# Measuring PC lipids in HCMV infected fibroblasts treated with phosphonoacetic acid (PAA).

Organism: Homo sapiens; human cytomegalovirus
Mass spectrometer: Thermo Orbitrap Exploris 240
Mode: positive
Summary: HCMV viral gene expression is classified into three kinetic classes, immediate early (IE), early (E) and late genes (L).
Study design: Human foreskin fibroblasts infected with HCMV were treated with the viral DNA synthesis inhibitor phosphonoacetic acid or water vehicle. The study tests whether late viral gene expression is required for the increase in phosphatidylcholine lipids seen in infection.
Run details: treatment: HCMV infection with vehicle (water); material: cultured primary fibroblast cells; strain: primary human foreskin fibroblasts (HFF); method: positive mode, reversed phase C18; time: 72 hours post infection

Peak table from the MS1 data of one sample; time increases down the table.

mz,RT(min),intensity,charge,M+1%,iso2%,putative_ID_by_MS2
304.300,2.15,1.3e6,1,24,-,
273.091,2.47,1.4e6,1,18,2,
502.293,4.28,1.4e6,1,28,5,
315.174,4.41,1.4e6,1,26,-,C23H23O+
496.340,4.62,8.0e6,1,26,5,LPC 16:0; C24H50NO7P [M+H]+
504.308,4.62,1.2e6,1,24,-,LPE 20:3; C25H46NO7P [M+H]+
480.308,4.67,2.0e6,1,24,4,LPE 18:1; C23H46NO7P [M+H]+
522.355,4.68,7.2e6,1,29,5,LPC 18:1; C26H52NO7P [M+H]+
311.098,4.91,1.4e6,-,-,-,
482.360,4.97,9.6e5,1,29,9,
257.267,5.05,2.7e6,-,-,-,
482.324,5.15,2.0e6,1,25,5,
524.371,5.17,5.4e6,1,33,6,LPC 18:0; C26H54NO7P [M+H]+
282.279,5.21,2.2e6,1,20,-,
450.415,5.33,1.4e6,1,26,-,
492.462,5.33,1.3e6,1,31,-,
413.324,5.34,9.7e6,1,25,4,
391.342,5.34,2.1e6,1,29,3,
256.263,5.36,1.5e7,-,-,-,
439.339,5.44,1.5e6,1,23,-,
311.098,5.45,2.4e6,-,-,-,
434.170,5.52,2.1e6,1,23,15,
237.079,5.52,1.9e6,-,-,-,
339.287,5.54,7.7e6,1,21,2,
317.305,5.54,1.7e6,1,22,-,
729.564,5.54,1.1e6,1,53,18,
284.295,5.58,2.1e7,1,21,-,
365.303,5.62,3.4e6,1,24,-,
755.579,5.63,1.6e6,1,59,-,
343.321,5.63,1.2e6,-,-,-,
381.298,5.65,3.6e6,1,23,-,
341.305,5.65,1.5e6,-,-,-,C21H41O3+
359.316,5.65,1.4e6,-,-,-,C21H43O4+
771.574,5.65,1.3e6,1,62,-,
415.272,5.68,1.1e6,-,-,-,
441.355,5.76,1.2e6,-,-,-,
261.148,5.82,1.2e6,1,23,-,
391.284,5.84,1.6e8,1,28,4,
450.358,5.84,4.3e7,1,28,5,C27H48NO4+
464.373,5.84,2.8e7,1,29,6,C28H50NO4+
413.266,5.84,2.5e7,1,27,-,
279.159,5.84,9.3e6,-,-,-,C16H23O4+
480.395,5.84,2.9e6,1,16,-,
506.384,5.84,1.5e6,-,-,-,
429.240,5.85,7.1e6,-,-,-,
820.520,5.85,1.3e6,1,47,-,
436.325,5.85,1.2e6,-,-,-,
371.316,5.94,2.4e6,-,-,-,Di(2-ethylhexyl) adipate; C22H42O4 [M+H]+
462.201,5.94,1.7e6,1,36,-,
757.595,5.95,1.9e6,1,36,-,
367.318,5.95,1.8e6,-,-,-,
819.517,5.97,2.7e6,-,-,-,
571.397,5.97,1.3e6,1,49,-,
492.404,5.98,6.3e7,1,32,6,
478.389,5.98,4.9e7,1,35,-,C29H52NO4+
803.543,5.98,2.3e7,1,52,15,
1153.719,5.98,2.6e6,1,77,31,
280.162,5.98,1.6e6,-,-,-,
798.588,6.00,7.6e6,1,53,13,
435.322,6.00,3.4e6,-,-,-,
430.243,6.00,2.0e6,-,-,-,
1175.701,6.00,1.8e6,1,55,-,
576.417,6.02,1.5e6,-,-,-,
590.433,6.05,1.9e6,1,40,-,
338.342,6.06,8.8e6,1,23,-,C22H43NO [M+H]+
489.313,6.10,1.3e6,-,-,-,C29H46O4P+
776.580,6.13,1.8e6,1,53,13,
366.373,6.16,4.5e6,1,25,-,
1249.739,6.21,1.1e6,1,94,36,
1227.757,6.21,1.1e6,1,80,29,
838.559,6.24,2.3e6,1,53,-,C46H81NO10P+
843.515,6.24,1.3e6,1,48,-,
852.560,6.32,2.0e6,1,46,12,PI 34:2; C43H79O13P [M+NH4]+
857.515,6.32,1.2e6,1,57,-,C43H79O13P [M+Na]+
575.503,6.32,9.6e5,1,38,-,
881.515,6.35,1.0e6,1,56,-,
1046.659,6.37,8.3e6,1,60,19,
1024.677,6.37,7.7e6,1,59,22,
876.560,6.37,1.9e6,1,51,-,
675.543,6.38,1.1e7,1,45,9,C37H76N2O6P+
697.525,6.38,1.3e6,1,45,-,C37H75N2NaO6P+
771.515,6.38,1.2e6,1,39,-,
726.503,6.38,1.1e6,1,50,-,
766.559,6.38,1.1e6,1,49,-,
902.575,6.43,5.2e6,1,54,17,PI 38:5; C47H81O13P [M+NH4]+
907.530,6.43,2.5e6,1,60,-,C47H81O13P [M+Na]+
625.519,6.43,1.2e6,1,43,14,
885.549,6.43,1.1e6,1,68,-,C47H81O13P [M+H]+
929.512,6.43,1.1e6,1,46,26,
720.538,6.46,1.0e6,1,37,-,
792.575,6.48,6.1e6,1,50,14,
797.530,6.48,4.5e6,1,44,13,
775.548,6.48,3.3e6,1,36,13,
339.289,6.48,2.8e6,1,24,-,C21H39O3+
702.507,6.48,2.5e6,1,41,-,PC 30:2; C38H72NO8P [M+H]+
819.513,6.48,1.6e6,1,51,-,
700.488,6.48,1.6e6,1,37,-,C36H72NNaO8P+
876.668,6.48,1.3e6,1,58,-,
757.537,6.48,9.9e5,1,35,-,
678.507,6.50,2.5e7,1,40,9,C36H72NO8P [M+H]+
701.559,6.50,1.5e7,1,46,11,SM 34:2;O2; C39H77N2O6P [M+H]+
723.541,6.51,2.1e6,1,30,10,
884.607,6.53,4.5e6,1,54,17,
862.624,6.53,4.4e6,1,51,15,C46H88NO13+
240.269,6.53,4.4e6,1,18,-,C16H34N+
689.559,6.59,6.4e6,1,46,10,
854.575,6.59,4.2e6,1,47,15,PI 34:1; C43H81O13P [M+NH4]+
859.531,6.59,2.9e6,1,44,18,C43H81O13P [M+Na]+
577.519,6.59,2.3e6,1,47,9,C37H69O4+
837.548,6.59,1.7e6,1,54,13,C43H81O13P [M+H]+
719.569,6.59,1.5e6,1,46,-,
878.575,6.59,1.2e6,1,51,-,C45H85NO13P+
729.526,6.59,1.1e6,-,-,-,
818.590,6.59,1.1e6,1,51,17,
429.373,6.61,2.0e6,1,28,-,C29H49O2+
704.522,6.64,3.9e7,1,41,11,
726.504,6.64,2.1e6,1,51,-,C38H74NNaO8P+
738.548,6.64,1.3e6,1,36,-,
266.284,6.66,3.0e6,1,20,-,C18H36N+
688.491,6.66,1.1e6,1,36,-,
537.535,6.69,9.2e6,1,39,7,
880.591,6.69,7.9e6,1,46,14,
638.656,6.69,7.2e6,1,39,10,
624.640,6.69,4.5e6,1,43,10,
885.546,6.69,4.3e6,1,53,-,C45H83O13P [M+Na]+
603.534,6.69,3.5e6,1,38,12,C39H71O4+
863.564,6.69,2.7e6,1,42,16,C45H83O13P [M+H]+
445.120,6.69,2.4e6,1,38,21,
462.146,6.69,2.0e6,1,36,26,
596.609,6.69,1.6e6,1,43,-,
610.624,6.69,1.5e6,1,38,-,
907.528,6.69,1.3e6,1,48,-,
429.089,6.69,9.8e5,1,23,-,
766.560,6.72,1.8e6,1,43,-,C40H81NO10P+
771.515,6.72,1.0e6,1,49,-,
931.528,6.74,1.3e6,1,55,28,
904.591,6.75,1.3e7,1,51,-,
692.522,6.75,6.4e6,1,39,11,C37H74NO8P [M+H]+
909.546,6.75,5.2e6,1,50,-,
627.534,6.75,3.5e6,1,44,-,
887.563,6.75,2.7e6,1,72,-,C47H83O13P [M+H]+
752.520,6.75,2.0e6,-,-,-,C40H76NO8P [M+Na]+
730.538,6.78,5.2e7,1,44,-,PC 32:2; C40H76NO8P [M+H]+
700.572,6.78,1.9e7,1,47,10,
722.553,6.78,8.3e6,1,46,14,
801.692,6.78,3.5e6,1,49,-,
682.561,6.78,3.5e6,1,49,-,C40H76NO7+
754.538,6.78,3.4e6,1,53,-,
759.646,6.78,2.2e6,1,47,-,
773.661,6.78,2.0e6,1,53,-,
804.552,6.78,1.9e6,1,57,-,
787.677,6.78,1.9e6,1,41,-,
738.529,6.78,1.7e6,1,43,-,
1422.118,6.78,1.5e6,-,-,-,
520.508,6.78,1.1e6,-,-,-,C34H66NO2+
703.575,6.80,3.7e8,1,43,11,
1425.121,6.80,3.8e6,1,70,35,
725.557,6.82,2.3e7,1,42,10,
1406.142,6.82,2.2e6,1,83,41,
1138.755,6.82,9.9e5,-,-,-,
718.538,6.83,1.9e7,1,46,-,
741.530,6.83,3.9e6,1,49,24,
930.607,6.83,1.2e6,1,52,-,C49H89NO13P+
726.058,6.83,1.2e6,-,-,-,
861.532,6.86,2.2e6,1,55,-,
784.510,6.86,1.2e6,1,76,-,
492.477,6.90,2.7e6,1,35,-,C32H63NO3 [M+H-H2O]+
510.488,6.90,2.1e6,1,30,-,
728.520,6.94,4.3e6,1,46,-,
864.495,6.94,1.2e6,1,40,-,
706.538,6.96,7.7e7,1,43,10,C38H76NO8P [M+H]+
729.591,6.96,3.7e6,1,55,15,C41H82N2O6P+
736.586,6.96,1.7e6,1,42,-,
712.488,6.98,1.6e6,1,42,-,
727.572,7.01,2.4e6,1,45,-,
709.547,7.01,1.3e6,-,-,-,
240.269,7.02,2.3e7,1,15,-,C16H34N+
911.562,7.02,3.3e6,1,49,-,C47H85NaO13P+
1194.817,7.02,9.7e5,1,69,-,
518.493,7.04,4.4e6,1,44,-,C34H64NO2+
536.503,7.04,3.9e6,1,41,-,C34H65NO3 [M+H]+
623.608,7.04,1.0e6,-,-,-,
906.606,7.06,1.9e7,1,48,-,
882.606,7.06,9.4e6,1,54,20,PI 36:1; C45H85O13P [M+NH4]+
629.550,7.06,6.8e6,1,39,-,
605.550,7.06,5.2e6,1,46,-,
889.580,7.06,5.2e6,1,57,-,
865.579,7.06,3.4e6,1,63,-,C45H85O13P [M+H]+
705.591,7.07,3.6e7,1,42,10,C39H82N2O6P+
756.554,7.07,2.7e7,1,53,-,
690.507,7.07,8.5e6,1,45,-,
788.544,7.07,6.5e6,1,45,13,PS 36:2; C42H78NO10P [M+H]+
777.594,7.07,2.8e6,-,-,-,
776.545,7.07,2.1e6,1,73,67,C41H78NO10P [M+H]+
792.610,7.07,2.0e6,-,-,-,
887.561,7.07,1.8e6,1,64,-,C45H85O13P [M+Na]+
732.553,7.09,1.1e9,1,44,11,
764.522,7.09,2.6e7,1,59,-,PE 38:6; C43H74NO8P [M+H]+
1464.100,7.09,1.7e7,1,82,42,
744.554,7.09,1.4e7,1,45,-,
717.590,7.09,1.2e7,1,44,15,C40H81N2O6P [M+H]+
770.509,7.09,7.1e6,1,50,12,
762.528,7.09,5.3e6,1,50,-,PS 34:1; C40H76NO10P [M+H]+
890.510,7.09,4.5e6,1,45,-,
836.544,7.09,3.2e6,1,50,-,PS 40:6; C46H78NO10P [M+H]+
1237.814,7.09,3.1e6,1,75,-,C63H117N2O21+
1438.083,7.09,1.9e6,1,66,-,
1448.070,7.09,1.7e6,1,108,84,
1475.586,7.09,1.6e6,2,119,-,
755.038,7.09,1.4e6,-,-,-,
839.562,7.09,1.2e6,-,-,-,
1477.103,7.09,1.1e6,-,-,-,
1496.068,7.09,1.1e6,-,-,-,
754.535,7.10,5.8e7,1,48,-,
716.522,7.10,5.6e7,1,44,-,C39H75NO8P+
369.352,7.10,9.2e6,1,23,-,C27H45+
738.505,7.10,4.0e6,1,40,-,C39H74NNaO8P+
932.621,7.10,2.7e6,1,91,-,PI 40:4; C49H87O13P [M+NH4]+
794.569,7.10,2.6e6,1,66,-,C45H81NO8P+
786.503,7.10,2.5e6,-,-,-,C43H74NNaO8P+
762.601,7.10,1.9e6,1,65,-,
257.267,7.10,1.1e6,-,-,-,
744.047,7.10,1.1e6,-,-,-,
1486.083,7.10,1.0e6,1,109,-,
720.554,7.12,1.4e7,1,49,-,C39H79NO8P+
722.512,7.12,7.4e6,1,44,-,C41H73NO7P+
770.569,7.12,5.6e6,1,52,-,
776.591,7.12,4.6e6,-,-,-,
762.504,7.12,2.6e6,-,-,-,
1285.813,7.12,1.6e6,1,106,-,
1488.096,7.12,1.5e6,1,96,-,
740.522,7.13,4.1e7,1,49,12,
806.569,7.13,2.1e7,1,52,-,
1263.830,7.13,1.1e7,1,81,32,
814.560,7.13,7.5e6,1,48,-,
1490.115,7.13,6.0e6,1,100,45,
838.559,7.13,2.9e6,-,-,-,
1472.068,7.13,2.0e6,1,66,43,
800.580,7.13,1.6e6,-,-,-,
1515.120,7.13,1.4e6,-,-,-,
266.284,7.15,1.4e7,1,18,-,C18H36N+
908.622,7.15,5.4e6,1,41,19,
631.565,7.15,2.5e6,-,-,-,C41H75O4+
794.593,7.15,1.8e6,1,39,-,
524.503,7.15,1.3e6,-,-,-,
920.622,7.15,1.3e6,-,-,-,
268.300,7.17,1.9e6,-,-,-,
790.536,7.18,4.8e6,1,58,-,
1514.115,7.18,1.6e6,-,-,-,
913.577,7.18,1.1e6,-,-,-,
780.551,7.20,1.2e7,1,50,-,C42H80NO8P [M+Na]+
722.561,7.20,1.8e6,-,-,-,
916.526,7.20,1.4e6,1,48,-,
758.569,7.21,3.3e8,1,47,12,C42H80NO8P [M+H]+
782.569,7.21,7.3e7,1,50,-,
804.550,7.21,2.9e6,1,51,-,C44H80NO8P [M+Na]+
1540.132,7.21,1.7e6,1,78,-,
802.607,7.21,1.5e6,1,52,-,
1516.130,7.23,2.8e6,1,71,53,
796.525,7.23,2.3e6,1,49,-,
1524.098,7.23,1.3e6,1,68,-,
766.538,7.25,2.6e7,1,47,-,C43H77NO8P+
690.543,7.25,2.5e6,1,45,-,C38H77NO7P+
788.518,7.25,2.5e6,1,62,-,
536.165,7.25,1.7e6,1,45,-,
698.512,7.26,1.3e6,-,-,-,C39H72NO7P [M+H]+
832.585,7.28,8.2e6,1,52,-,C48H82NO8P [M+H]+
674.512,7.28,2.7e6,1,35,-,
728.603,7.28,2.0e6,-,-,-,HexCer 36:1;O2; C42H81NO8 [M+H]+
750.585,7.28,1.1e6,1,41,-,
834.524,7.28,1.1e6,-,-,-,
790.559,7.29,2.1e7,1,49,-,
812.542,7.29,4.4e6,1,44,-,
526.293,7.29,1.5e6,-,-,-,LPE 22:6; C27H44NO7P [M+H]+
830.567,7.31,1.9e6,1,55,-,
841.578,7.31,1.2e6,-,-,-,
746.569,7.33,7.9e7,1,44,12,C41H81NO8P+
808.585,7.33,5.2e7,1,46,-,
731.606,7.33,1.9e7,1,46,16,C41H84N2O6P+
692.559,7.33,7.7e6,1,43,10,C38H79NO7P+
502.293,7.33,5.9e6,1,31,-,
778.536,7.33,2.4e6,1,54,-,
692.523,7.33,1.3e6,1,40,-,C37H75NO8P+
753.588,7.33,1.3e6,1,48,-,C41H83N2NaO6P+
429.240,7.34,1.3e6,-,-,-,
435.322,7.34,1.1e6,-,-,-,
840.575,7.36,2.4e6,-,-,-,
748.528,7.37,1.4e7,1,48,11,
770.510,7.37,2.6e6,1,45,-,
520.509,7.41,4.9e7,1,34,6,C34H66NO2+
538.519,7.41,4.2e7,1,34,7,
639.640,7.41,1.1e7,1,41,8,
625.624,7.41,7.1e6,1,42,-,
1098.013,7.41,4.0e6,-,-,-,
560.501,7.41,3.9e6,1,39,-,
611.608,7.41,3.5e6,1,52,-,
597.593,7.41,3.0e6,1,46,-,
582.557,7.41,3.0e6,1,40,-,
1100.021,7.41,1.6e6,-,-,-,
576.475,7.41,1.4e6,1,44,-,
502.498,7.41,1.0e6,1,35,-,
724.527,7.42,4.4e7,1,49,13,
794.627,7.42,7.2e6,1,44,14,
716.559,7.42,6.9e6,1,47,-,PC O-32:2; C40H78NO7P [M+H]+
746.510,7.42,5.5e6,1,46,-,C41H74NNaO7P+
1200.965,7.42,2.0e6,1,74,-,
528.308,7.42,1.1e6,-,-,-,
1448.048,7.42,1.0e6,1,118,-,
950.778,7.42,1.0e6,-,-,-,
784.585,7.44,8.8e7,1,50,-,
764.574,7.44,8.8e7,1,52,15,
750.560,7.44,5.8e7,1,54,15,
772.585,7.44,4.4e7,1,54,13,C43H83NO8P+
736.543,7.44,1.4e7,1,45,13,
834.600,7.44,8.4e6,-,-,-,C48H85NO8P+
742.538,7.44,6.7e6,1,47,-,C39H78NNaO8P+
796.585,7.44,4.5e6,1,55,-,C45H83NO8P+
700.528,7.44,3.0e6,1,36,-,C39H74NO7P [M+H]+
1442.057,7.44,2.4e6,1,81,-,
757.621,7.44,1.6e6,-,-,-,
1132.772,7.44,1.6e6,1,48,-,
577.519,7.44,1.4e6,-,-,-,
817.579,7.44,1.2e6,-,-,-,
1508.098,7.44,1.1e6,1,110,-,
734.569,7.45,9.2e7,1,44,11,
718.538,7.45,5.9e7,1,43,12,
663.453,7.45,4.8e7,1,45,10,
722.527,7.45,1.5e7,1,48,-,
680.480,7.45,1.5e7,1,41,14,
774.543,7.45,6.7e6,1,48,18,
740.520,7.45,4.8e6,1,50,-,C39H76NNaO8P+
778.588,7.45,2.5e6,1,55,-,
707.491,7.45,2.0e6,1,42,-,
819.658,7.45,1.2e6,-,-,-,
1070.758,7.45,1.2e6,-,-,-,
1484.104,7.47,1.8e6,-,-,-,
1500.096,7.47,1.4e6,1,89,-,
718.574,7.48,3.9e7,1,41,11,C40H80NO7P [M+H]+
742.574,7.48,3.1e6,1,51,-,
1478.116,7.48,2.7e6,1,105,72,
816.574,7.48,2.1e6,-,-,-,
1492.131,7.48,1.4e6,-,-,-,
712.486,7.48,9.7e5,-,-,-,
1494.148,7.50,4.1e6,1,94,44,
798.540,7.50,3.7e6,1,52,-,
652.671,7.50,3.2e6,1,56,-,
1265.847,7.50,3.0e6,-,-,-,
772.525,7.50,2.4e6,-,-,-,
1337.866,7.50,2.2e6,1,58,-,
820.641,7.50,2.1e6,1,62,-,
1533.167,7.50,1.8e6,-,-,-,
822.601,7.50,1.6e6,1,51,-,
638.656,7.50,1.4e6,-,-,-,
750.541,7.52,2.9e7,1,49,14,C43H77NO7P+
565.566,7.52,8.5e6,1,29,-,C36H73N2O2+
792.589,7.52,5.4e6,-,-,-,
666.687,7.52,5.4e6,1,43,-,
1510.121,7.52,5.2e6,1,89,42,
1544.161,7.52,4.8e6,1,110,-,
1518.148,7.52,2.1e6,1,71,-,
772.077,7.52,2.0e6,-,-,-,
726.502,7.52,1.9e6,-,-,-,
1534.110,7.52,1.5e6,1,104,-,
760.585,7.53,1.2e9,1,48,12,
1520.162,7.53,3.6e7,1,98,49,
1542.146,7.53,1.9e6,1,94,-,
1152.367,7.53,1.5e6,-,-,-,
625.381,7.53,1.3e6,-,-,-,
783.637,7.53,1.1e6,-,-,-,
1494.080,7.53,1.1e6,-,-,-,
744.554,7.55,9.1e7,1,45,-,
744.589,7.55,1.3e7,-,-,-,
1504.129,7.55,1.1e7,1,88,48,
1488.100,7.55,2.6e6,1,89,45,
766.535,7.56,5.3e6,1,44,-,
793.593,7.56,3.2e6,-,-,-,
1526.112,7.56,2.5e6,1,122,-,
804.622,7.56,2.3e6,-,-,-,
706.574,7.56,1.9e6,1,56,-,
603.534,7.56,1.3e6,-,-,-,
768.589,7.58,1.4e7,1,53,-,
792.554,7.58,1.4e7,1,48,-,
748.585,7.58,8.7e6,1,51,-,PC 33:0; C41H82NO8P [M+H]+
861.705,7.58,1.4e6,-,-,-,
845.674,7.58,1.2e6,-,-,-,
745.593,7.60,6.6e6,1,29,-,
540.535,7.60,3.3e6,-,-,-,
1570.176,7.60,2.5e6,1,90,-,
1536.106,7.60,2.0e6,1,84,59,
1569.165,7.60,1.4e6,-,-,-,
1514.106,7.60,1.2e6,-,-,-,
768.554,7.61,7.1e7,1,47,-,
1546.178,7.61,1.6e7,1,88,43,
1528.126,7.61,4.9e6,1,91,78,
1554.141,7.61,3.8e6,1,101,52,
818.606,7.61,3.7e6,1,53,-,
1512.102,7.61,2.0e6,-,-,-,
1550.112,7.61,1.9e6,1,82,-,
1597.197,7.61,1.6e6,-,-,-,
838.559,7.61,9.8e5,-,-,-,
